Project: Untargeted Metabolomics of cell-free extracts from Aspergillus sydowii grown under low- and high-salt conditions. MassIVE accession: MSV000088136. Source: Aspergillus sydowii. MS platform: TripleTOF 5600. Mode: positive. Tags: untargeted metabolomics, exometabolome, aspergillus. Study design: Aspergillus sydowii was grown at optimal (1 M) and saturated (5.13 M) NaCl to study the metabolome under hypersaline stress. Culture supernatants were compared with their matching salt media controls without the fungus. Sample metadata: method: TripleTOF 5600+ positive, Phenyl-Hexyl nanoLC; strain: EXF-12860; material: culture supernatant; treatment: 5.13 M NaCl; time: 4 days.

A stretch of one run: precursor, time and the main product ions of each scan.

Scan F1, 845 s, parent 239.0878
{123.002, 175}; {127.038, 92}; {145.006, 36}; {151.036, 246}; {151.078, 32}; {151.107, 37}; {163.075, 46}; {165.015, 176}; {165.059, 29}; {175.155, 64}; {179.060, 58}; {183.098, 50}; {185.907, 56}; {193.045, 633}; {193.157, 93}; {193.937, 53}; {197.076, 488}; {197.130, 31}; {197.924, 66}; {198.000, 52}; {211.053, 34}; {211.146, 32}; {221.004, 81}; {221.042, 50}; {221.084, 82}; {221.100, 63}; {221.151, 251}; {239.089, 999}

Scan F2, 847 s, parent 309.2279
{59.051, 452}; {117.091, 615}; {123.116, 116}; {143.089, 110}; {165.093, 180}; {171.106, 103}; {175.127, 421}; {183.110, 317}; {193.135, 164}; {193.155, 118}; {202.108, 279}; {203.144, 112}; {219.133, 78}; {221.153, 999}; {227.140, 89}; {233.173, 100}; {251.117, 83}; {254.866, 307}; {255.175, 105}; {263.211, 234}; {267.186, 161}; {272.873, 286}; {273.188, 422}; {274.140, 108}; {284.189, 155}; {290.879, 67}; {291.056, 112}; {291.195, 876}

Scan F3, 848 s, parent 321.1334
{123.114, 22}; {123.120, 50}; {130.069, 27}; {160.074, 90}; {165.086, 15}; {181.027, 21}; {184.141, 29}; {193.135, 22}; {201.108, 42}; {202.105, 82}; {216.126, 61}; {223.215, 18}; {229.055, 36}; {245.145, 18}; {246.089, 18}; {258.168, 32}; {275.013, 13}; {280.047, 39}; {285.133, 20}; {285.186, 36}; {298.161, 27}; {302.195, 45}; {303.035, 21}; {303.061, 34}; {303.103, 62}; {303.157, 184}; {303.190, 51}; {321.136, 999}

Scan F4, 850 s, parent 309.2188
{59.051, 105}; {84.089, 45}; {109.062, 36}; {117.093, 135}; {123.114, 66}; {143.090, 41}; {163.083, 62}; {165.093, 117}; {175.144, 64}; {177.100, 58}; {180.121, 33}; {183.118, 154}; {193.119, 34}; {193.141, 81}; {202.107, 107}; {221.086, 65}; {221.157, 316}; {235.164, 52}; {254.872, 48}; {258.850, 35}; {272.866, 75}; {273.178, 98}; {273.193, 99}; {290.902, 75}; {291.147, 42}; {291.157, 33}; {291.195, 324}; {309.215, 999}

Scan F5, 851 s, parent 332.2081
{60.043, 14}; {123.118, 56}; {143.095, 14}; {145.050, 21}; {159.061, 30}; {160.065, 22}; {174.076, 225}; {192.084, 942}; {202.113, 13}; {258.128, 109}; {286.032, 10}; {332.206, 999}

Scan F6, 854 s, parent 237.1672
{57.072, 96}; {121.008, 116}; {125.059, 109}; {128.953, 47}; {142.123, 77}; {145.008, 39}; {149.039, 172}; {149.974, 33}; {165.088, 33}; {165.901, 148}; {177.128, 33}; {179.107, 112}; {181.120, 60}; {187.118, 38}; {191.046, 64}; {191.090, 41}; {193.053, 44}; {195.099, 109}; {195.909, 34}; {195.925, 50}; {201.119, 36}; {217.141, 236}; {219.080, 122}; {219.103, 36}; {219.158, 289}; {219.208, 59}; {221.082, 36}; {237.168, 999}

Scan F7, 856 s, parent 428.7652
{123.116, 155}; {133.086, 96}; {143.093, 308}; {159.065, 135}; {184.134, 99}; {202.107, 271}; {202.124, 86}; {215.116, 160}; {216.122, 585}; {228.125, 113}; {235.107, 140}; {236.122, 93}; {243.148, 133}; {245.148, 86}; {250.154, 688}; {291.192, 135}; {298.208, 66}; {302.175, 70}; {320.135, 120}; {322.179, 999}; {328.692, 147}; {329.196, 66}; {341.016, 93}; {346.150, 147}; {360.165, 569}; {373.199, 70}; {402.230, 106}; {416.228, 273}

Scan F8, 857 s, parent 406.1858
{123.112, 22}; {133.083, 23}; {161.062, 38}; {205.052, 202}; {206.079, 999}; {224.090, 362}; {227.132, 60}; {227.170, 138}; {227.189, 90}; {228.176, 60}; {228.189, 54}; {244.168, 31}; {250.155, 40}; {308.153, 140}; {334.733, 37}; {388.173, 79}; {406.187, 936}

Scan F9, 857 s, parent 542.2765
{281.097, 14}; {316.084, 17}; {365.193, 14}; {393.123, 111}; {394.124, 30}; {395.197, 11}; {421.183, 52}; {421.206, 19}; {434.219, 13}; {437.174, 32}; {449.191, 164}; {450.192, 321}; {457.159, 13}; {463.206, 47}; {467.193, 22}; {468.178, 11}; {468.210, 26}; {477.233, 15}; {478.250, 35}; {506.251, 999}; {524.265, 123}

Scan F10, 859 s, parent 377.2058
{184.132, 35}; {202.104, 130}; {227.176, 84}; {234.184, 31}; {251.174, 134}; {261.153, 96}; {285.145, 172}; {289.152, 63}; {289.185, 26}; {290.085, 69}; {305.087, 27}; {317.182, 539}; {319.085, 45}; {323.109, 37}; {324.023, 46}; {331.150, 74}; {331.167, 139}; {331.243, 28}; {335.191, 50}; {336.095, 84}; {341.180, 31}; {341.189, 47}; {341.238, 38}; {349.093, 29}; {359.135, 39}; {359.194, 999}; {361.093, 29}; {377.209, 538}

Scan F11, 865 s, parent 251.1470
{75.027, 79}; {89.062, 43}; {101.097, 28}; {109.032, 31}; {117.069, 50}; {121.028, 236}; {129.071, 47}; {133.087, 47}; {139.039, 686}; {145.122, 39}; {147.117, 26}; {149.025, 204}; {152.048, 37}; {156.995, 704}; {157.103, 43}; {159.119, 41}; {162.105, 36}; {163.072, 31}; {177.052, 94}; {177.109, 38}; {195.125, 58}; {205.079, 87}; {209.084, 144}; {215.124, 93}; {233.054, 33}; {233.139, 999}; {233.187, 77}; {235.115, 26}

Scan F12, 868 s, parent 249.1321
{75.028, 132}; {117.066, 33}; {125.097, 103}; {129.073, 65}; {137.062, 63}; {143.101, 18}; {157.103, 291}; {161.098, 44}; {181.066, 118}; {189.066, 79}; {195.073, 11}; {207.082, 999}; {231.119, 410}; {249.129, 983}

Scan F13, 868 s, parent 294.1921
{158.976, 19}; {171.101, 20}; {188.013, 55}; {215.131, 358}; {259.152, 999}; {276.072, 25}; {277.169, 62}; {277.182, 33}; {280.131, 63}; {294.193, 47}

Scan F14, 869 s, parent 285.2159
{69.070, 14}; {86.095, 10}; {126.087, 38}; {126.094, 28}; {152.104, 21}; {154.086, 132}; {182.155, 41}; {185.122, 38}; {186.153, 46}; {197.121, 35}; {197.134, 47}; {227.037, 13}; {227.173, 999}; {231.136, 26}; {253.083, 53}; {280.143, 141}

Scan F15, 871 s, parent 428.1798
{89.061, 30}; {120.081, 81}; {133.084, 34}; {166.086, 54}; {176.078, 24}; {184.133, 25}; {189.102, 18}; {202.107, 42}; {206.084, 15}; {216.117, 20}; {217.094, 24}; {218.082, 41}; {235.108, 999}; {236.164, 58}; {245.100, 17}; {248.029, 25}; {263.106, 320}; {287.155, 30}; {313.155, 21}; {364.182, 26}; {375.192, 21}; {382.049, 17}; {392.239, 16}; {410.076, 22}; {410.163, 16}; {410.225, 282}; {410.248, 135}; {428.176, 54}

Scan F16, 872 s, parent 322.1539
{123.118, 54}; {131.950, 31}; {143.095, 26}; {145.049, 33}; {158.966, 27}; {158.977, 109}; {159.943, 27}; {160.951, 57}; {160.986, 78}; {175.976, 74}; {184.133, 37}; {188.006, 107}; {188.985, 395}; {190.034, 52}; {192.015, 38}; {202.107, 144}; {207.953, 31}; {216.128, 24}; {227.143, 41}; {234.017, 261}; {234.035, 66}; {275.895, 36}; {281.032, 36}; {285.178, 82}; {303.995, 47}; {304.176, 99}; {305.158, 120}; {322.153, 999}

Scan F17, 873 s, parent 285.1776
{71.090, 84}; {123.115, 200}; {126.098, 68}; {152.108, 436}; {153.110, 999}; {154.081, 122}; {154.092, 81}; {185.125, 356}; {185.902, 74}; {186.150, 345}; {197.093, 115}; {197.127, 304}; {202.110, 428}; {203.109, 95}; {211.079, 70}; {227.036, 310}; {227.093, 73}; {227.176, 604}; {239.051, 112}; {243.892, 76}; {244.032, 149}; {266.980, 69}; {267.040, 79}; {267.107, 203}; {267.133, 94}; {267.155, 128}; {267.194, 82}; {268.990, 79}

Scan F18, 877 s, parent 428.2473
{87.046, 497}; {202.099, 45}; {219.121, 70}; {235.113, 453}; {236.162, 97}; {250.197, 50}; {263.100, 156}; {263.126, 205}; {285.201, 107}; {410.152, 32}; {410.231, 999}; {411.216, 224}

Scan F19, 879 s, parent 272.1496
{115.038, 20}; {140.106, 999}; {141.964, 13}; {154.005, 13}; {156.987, 13}; {158.119, 30}; {184.007, 21}; {184.049, 29}; {184.134, 43}; {200.061, 15}; {213.064, 15}; {226.030, 16}; {226.866, 16}; {227.028, 53}; {227.044, 111}; {228.042, 16}; {230.225, 40}; {231.029, 155}; {231.052, 20}; {236.150, 16}; {237.151, 22}; {245.049, 33}; {249.039, 27}; {254.091, 69}; {254.118, 13}; {254.185, 50}; {255.147, 50}; {255.166, 25}

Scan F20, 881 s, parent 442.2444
{123.120, 30}; {171.068, 30}; {188.094, 8}; {216.123, 120}; {228.123, 417}; {254.147, 18}; {298.199, 13}; {310.209, 29}; {355.090, 14}; {396.086, 15}; {442.244, 999}

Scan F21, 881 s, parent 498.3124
{89.061, 105}; {113.065, 36}; {133.078, 105}; {133.086, 201}; {151.093, 55}; {175.091, 30}; {175.100, 45}; {177.109, 98}; {216.126, 117}; {239.136, 52}; {239.151, 81}; {244.117, 35}; {284.148, 999}; {360.202, 43}; {415.261, 69}; {462.222, 97}; {483.235, 25}; {485.289, 50}

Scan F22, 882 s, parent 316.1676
{102.091, 44}; {123.117, 69}; {145.045, 40}; {146.052, 66}; {158.062, 37}; {171.116, 91}; {175.079, 58}; {183.112, 119}; {184.178, 69}; {202.110, 78}; {216.120, 59}; {245.151, 57}; {258.038, 35}; {268.000, 36}; {270.076, 102}; {270.114, 108}; {270.155, 132}; {288.166, 50}; {298.010, 50}; {298.049, 50}; {298.072, 38}; {298.100, 76}; {298.128, 88}; {298.152, 413}; {298.167, 136}; {298.223, 76}; {299.159, 38}; {316.163, 999}

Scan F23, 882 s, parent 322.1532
{84.084, 10}; {123.115, 12}; {124.114, 12}; {127.077, 12}; {145.059, 18}; {158.972, 73}; {160.989, 47}; {175.975, 20}; {184.138, 10}; {188.014, 30}; {188.989, 178}; {190.032, 41}; {202.105, 44}; {205.087, 16}; {216.122, 16}; {218.996, 46}; {234.018, 269}; {234.053, 20}; {234.190, 11}; {251.119, 23}; {261.159, 18}; {281.000, 37}; {286.170, 19}; {304.138, 26}; {304.157, 42}; {304.180, 39}; {304.280, 26}; {322.154, 999}

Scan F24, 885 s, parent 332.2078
{99.046, 7}; {115.038, 9}; {142.122, 155}; {156.143, 5}; {158.158, 6}; {159.065, 44}; {174.147, 91}; {192.090, 13}; {200.168, 5}; {202.110, 16}; {226.092, 5}; {232.117, 104}; {254.112, 12}; {272.152, 12}; {276.149, 15}; {314.189, 6}; {332.208, 999}

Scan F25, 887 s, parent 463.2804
{120.078, 56}; {233.168, 89}; {241.069, 11}; {261.046, 40}; {261.159, 999}; {262.239, 12}; {283.147, 18}; {329.131, 45}; {332.137, 19}; {341.027, 13}; {342.013, 138}; {430.072, 44}; {445.146, 35}; {445.290, 37}; {463.280, 161}

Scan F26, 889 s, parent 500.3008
{89.060, 718}; {133.086, 751}; {177.111, 344}; {261.125, 456}; {271.163, 233}; {349.184, 616}; {350.187, 220}; {387.167, 556}; {393.205, 327}; {394.196, 280}; {413.058, 239}; {437.240, 492}; {438.232, 640}; {441.783, 264}; {454.081, 301}; {477.230, 343}; {481.243, 396}; {481.267, 327}; {481.286, 275}; {482.262, 999}

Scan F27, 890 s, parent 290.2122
{123.115, 5}; {143.093, 8}; {169.085, 8}; {201.104, 7}; {202.103, 7}; {214.101, 6}; {230.113, 6}; {244.124, 38}; {249.022, 6}; {272.007, 7}; {272.113, 10}; {272.140, 9}; {272.182, 7}; {272.209, 37}; {272.258, 32}; {272.276, 5}; {273.166, 7}; {273.176, 8}; {290.212, 999}

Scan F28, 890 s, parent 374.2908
{75.049, 8}; {88.077, 57}; {170.159, 13}; {188.165, 406}; {188.192, 9}; {202.108, 14}; {207.107, 6}; {216.141, 6}; {227.141, 8}; {260.201, 22}; {267.998, 33}; {268.988, 16}; {269.010, 19}; {269.995, 64}; {293.203, 19}; {310.019, 10}; {311.231, 7}; {320.276, 7}; {356.061, 5}; {356.077, 5}; {356.117, 10}; {356.263, 21}; {358.071, 132}; {358.097, 6}; {374.289, 999}

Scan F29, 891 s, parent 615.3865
{200.162, 40}; {200.177, 24}; {216.124, 216}; {242.139, 20}; {312.236, 30}; {314.194, 69}; {318.201, 15}; {355.073, 8}; {361.234, 33}; {401.268, 155}; {615.382, 999}

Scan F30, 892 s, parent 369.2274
{123.118, 7}; {147.068, 34}; {195.075, 77}; {195.136, 9}; {202.104, 44}; {203.102, 35}; {223.099, 18}; {261.172, 30}; {281.033, 31}; {281.171, 77}; {305.123, 398}; {305.153, 22}; {315.226, 33}; {323.075, 50}; {323.109, 55}; {323.140, 332}; {323.187, 22}; {328.080, 22}; {333.159, 17}; {333.185, 34}; {338.232, 85}; {341.148, 11}; {351.165, 473}; {351.226, 17}; {352.167, 12}; {369.226, 999}

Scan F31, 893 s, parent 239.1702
{75.022, 9}; {123.003, 26}; {123.090, 13}; {123.112, 8}; {133.096, 35}; {145.006, 12}; {151.032, 46}; {165.011, 23}; {165.021, 9}; {165.054, 13}; {175.112, 9}; {179.154, 18}; {183.107, 44}; {183.121, 10}; {193.046, 119}; {193.078, 10}; {193.114, 9}; {193.161, 11}; {197.077, 90}; {203.108, 22}; {203.139, 10}; {211.064, 19}; {219.140, 13}; {221.081, 51}; {221.117, 22}; {221.161, 112}; {222.112, 8}; {239.171, 999}

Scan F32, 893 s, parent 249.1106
{75.028, 105}; {91.055, 41}; {95.050, 16}; {117.068, 18}; {128.061, 10}; {129.069, 74}; {137.059, 33}; {147.047, 12}; {149.060, 90}; {151.054, 15}; {155.087, 30}; {157.101, 240}; {161.096, 45}; {163.050, 10}; {171.080, 11}; {179.049, 22}; {181.069, 34}; {185.095, 25}; {189.081, 25}; {203.080, 28}; {203.108, 100}; {207.084, 999}; {213.097, 18}; {231.119, 323}; {231.167, 11}; {233.108, 12}

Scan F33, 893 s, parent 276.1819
{72.044, 50}; {81.075, 56}; {90.056, 111}; {123.114, 35}; {124.126, 35}; {131.063, 27}; {142.079, 37}; {146.056, 47}; {146.117, 999}; {160.951, 30}; {170.971, 41}; {174.109, 21}; {184.102, 106}; {187.982, 32}; {189.017, 43}; {189.991, 43}; {190.123, 22}; {202.111, 333}; {230.139, 36}; {235.016, 84}; {241.142, 121}; {248.144, 37}; {258.113, 38}; {258.132, 38}; {258.169, 420}; {258.189, 38}; {259.181, 38}; {276.184, 707}

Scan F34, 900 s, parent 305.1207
{97.008, 58}; {123.117, 40}; {141.033, 171}; {155.048, 325}; {156.058, 287}; {162.078, 34}; {169.061, 67}; {170.069, 59}; {189.130, 300}; {199.069, 70}; {199.077, 41}; {199.128, 57}; {202.105, 144}; {215.116, 99}; {217.108, 60}; {217.156, 98}; {217.168, 56}; {217.854, 40}; {241.165, 94}; {245.159, 49}; {247.104, 53}; {259.065, 54}; {259.102, 187}; {259.154, 72}; {287.164, 93}; {287.202, 88}; {287.247, 34}; {305.119, 999}

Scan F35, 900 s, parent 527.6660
{87.044, 28}; {89.065, 212}; {99.046, 60}; {133.087, 999}; {175.090, 40}; {177.109, 371}; {183.101, 41}; {195.122, 167}; {243.119, 93}; {283.187, 302}; {327.194, 108}; {482.107, 263}

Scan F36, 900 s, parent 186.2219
{57.072, 468}; {71.088, 681}; {83.086, 73}; {85.103, 645}; {97.101, 39}; {97.110, 39}; {98.109, 58}; {98.972, 39}; {99.120, 675}; {113.135, 451}; {123.122, 29}; {127.154, 30}; {127.169, 15}; {133.100, 45}; {143.959, 16}; {144.972, 16}; {151.108, 210}; {169.199, 999}; {186.224, 961}

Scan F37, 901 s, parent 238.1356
{120.082, 266}; {121.082, 209}; {122.086, 153}; {146.001, 111}; {146.973, 107}; {166.087, 308}; {166.119, 95}; {167.090, 473}; {168.091, 999}; {178.117, 113}; {178.127, 178}; {191.121, 126}; {191.939, 88}; {192.008, 161}; {192.068, 88}; {192.110, 97}; {192.137, 375}; {195.052, 142}; {196.981, 138}; {197.067, 99}; {197.103, 128}; {218.146, 333}; {220.080, 120}; {220.134, 365}; {220.153, 282}; {220.175, 99}; {220.188, 110}; {221.149, 115}

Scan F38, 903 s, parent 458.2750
{123.115, 17}; {126.061, 5}; {145.050, 17}; {202.106, 45}; {204.124, 15}; {204.137, 6}; {216.122, 103}; {218.135, 18}; {244.152, 54}; {258.169, 268}; {258.211, 12}; {259.152, 7}; {270.178, 7}; {272.116, 22}; {273.116, 7}; {284.185, 20}; {340.240, 8}; {367.060, 6}; {382.120, 9}; {412.115, 12}; {458.275, 999}

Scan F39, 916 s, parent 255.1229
{97.105, 39}; {101.027, 39}; {119.087, 28}; {121.100, 29}; {127.036, 131}; {137.098, 145}; {191.107, 198}; {195.107, 291}; {199.057, 285}; {209.107, 38}; {209.121, 283}; {209.138, 113}; {214.038, 19}; {219.104, 538}; {219.128, 19}; {221.162, 19}; {227.170, 39}; {237.109, 999}; {237.149, 40}

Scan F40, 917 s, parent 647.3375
{123.116, 11}; {145.049, 8}; {167.107, 7}; {176.088, 6}; {202.106, 42}; {216.124, 124}; {242.141, 21}; {255.163, 5}; {298.206, 19}; {386.201, 9}; {386.218, 57}; {393.190, 13}; {416.228, 29}; {433.218, 444}; {459.237, 19}; {515.308, 15}; {600.331, 27}; {600.380, 8}; {647.341, 999}

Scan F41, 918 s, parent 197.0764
{105.036, 172}; {109.020, 64}; {109.108, 81}; {111.987, 59}; {119.049, 113}; {121.106, 67}; {123.005, 999}; {127.041, 150}; {133.086, 57}; {133.102, 141}; {137.130, 71}; {139.072, 59}; {141.013, 66}; {141.052, 118}; {151.033, 685}; {151.108, 338}; {155.070, 336}; {155.089, 97}; {155.972, 634}; {161.142, 176}; {167.072, 57}; {169.040, 130}; {169.105, 237}; {179.068, 511}; {179.104, 215}; {179.115, 141}; {179.149, 100}; {179.176, 207}

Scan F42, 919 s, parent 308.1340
{99.040, 18}; {115.041, 13}; {131.085, 18}; {159.066, 999}; {183.081, 11}; {189.119, 11}; {201.892, 11}; {218.141, 79}; {219.152, 24}; {219.892, 30}; {219.984, 12}; {220.152, 36}; {220.169, 18}; {262.037, 13}; {262.187, 32}; {266.198, 39}; {267.066, 49}; {290.083, 20}; {290.139, 20}; {290.189, 20}; {290.218, 44}; {291.114, 55}; {291.181, 14}; {298.171, 14}

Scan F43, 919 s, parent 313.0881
{91.056, 123}; {116.069, 13}; {116.080, 25}; {123.125, 17}; {139.125, 27}; {149.021, 62}; {149.063, 72}; {155.029, 57}; {159.064, 39}; {202.110, 76}; {225.049, 57}; {249.157, 12}; {257.250, 37}; {259.195, 12}; {267.157, 62}; {277.155, 25}; {277.198, 79}; {295.035, 39}; {295.181, 13}; {295.218, 26}; {295.256, 105}; {313.089, 999}

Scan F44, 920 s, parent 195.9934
{84.941, 19}; {113.942, 61}; {122.096, 193}; {125.057, 12}; {125.968, 18}; {131.983, 13}; {132.080, 158}; {134.099, 13}; {135.118, 29}; {136.121, 84}; {140.031, 18}; {149.986, 14}; {150.049, 12}; {150.090, 811}; {150.117, 15}; {150.131, 13}; {152.060, 31}; {153.000, 18}; {154.966, 378}; {155.010, 19}; {161.063, 19}; {168.102, 999}; {177.993, 13}; {178.089, 181}; {178.131, 11}; {178.167, 49}; {178.982, 13}; {179.099, 12}

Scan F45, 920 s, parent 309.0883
{165.087, 39}; {179.136, 12}; {219.140, 13}; {221.161, 54}; {254.865, 48}; {258.871, 37}; {263.080, 784}; {263.109, 10}; {281.078, 20}; {281.102, 46}; {291.077, 979}; {291.105, 25}; {291.189, 26}; {309.086, 999}

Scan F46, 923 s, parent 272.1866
{58.069, 15}; {95.090, 19}; {100.038, 54}; {115.037, 105}; {121.098, 120}; {123.116, 272}; {132.064, 485}; {136.046, 34}; {143.093, 35}; {149.096, 200}; {165.093, 49}; {165.102, 37}; {172.094, 245}; {173.125, 89}; {183.046, 13}; {184.098, 52}; {198.111, 146}; {202.114, 14}; {213.056, 346}; {213.072, 44}; {216.122, 999}; {226.140, 29}; {230.214, 15}; {254.132, 46}; {254.176, 380}; {255.152, 15}; {272.189, 438}

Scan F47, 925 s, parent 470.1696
{121.102, 33}; {131.088, 12}; {149.097, 87}; {165.087, 31}; {183.084, 40}; {195.085, 33}; {198.089, 16}; {212.105, 38}; {212.119, 24}; {213.054, 108}; {213.068, 48}; {215.127, 299}; {216.094, 16}; {223.076, 29}; {240.107, 999}; {241.090, 26}; {257.120, 17}; {259.153, 77}; {303.171, 48}; {303.181, 15}; {303.197, 14}; {320.079, 44}; {347.218, 62}; {350.069, 15}; {435.244, 11}; {435.265, 43}; {452.297, 12}; {470.171, 687}

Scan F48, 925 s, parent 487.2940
{120.057, 126}; {123.119, 19}; {168.135, 13}; {202.135, 24}; {215.132, 22}; {229.150, 11}; {231.150, 7}; {286.170, 41}; {295.147, 13}; {374.203, 85}; {380.285, 19}; {487.295, 999}

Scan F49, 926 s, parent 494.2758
{129.102, 36}; {156.149, 17}; {265.129, 35}; {293.131, 27}; {293.144, 43}; {321.115, 14}; {365.114, 10}; {366.174, 153}; {366.212, 10}; {378.183, 552}; {423.238, 999}; {476.249, 17}; {494.271, 237}

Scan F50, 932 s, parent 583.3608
{123.114, 14}; {159.073, 12}; {168.137, 9}; {216.123, 154}; {242.140, 14}; {255.162, 6}; {286.168, 9}; {286.177, 9}; {369.238, 273}; {395.233, 5}; {395.257, 10}; {451.312, 18}; {583.358, 999}

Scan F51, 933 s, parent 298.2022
{109.098, 24}; {109.108, 14}; {132.067, 40}; {133.076, 8}; {151.141, 12}; {167.142, 514}; {171.000, 13}; {195.136, 18}; {224.126, 15}; {239.229, 15}; {240.174, 10}; {251.945, 21}; {252.202, 10}; {257.043, 16}; {257.073, 32}; {262.092, 16}; {262.895, 21}; {266.023, 85}; {280.184, 102}; {280.203, 26}; {280.222, 17}; {280.243, 17}; {281.041, 17}; {282.053, 681}; {298.202, 999}
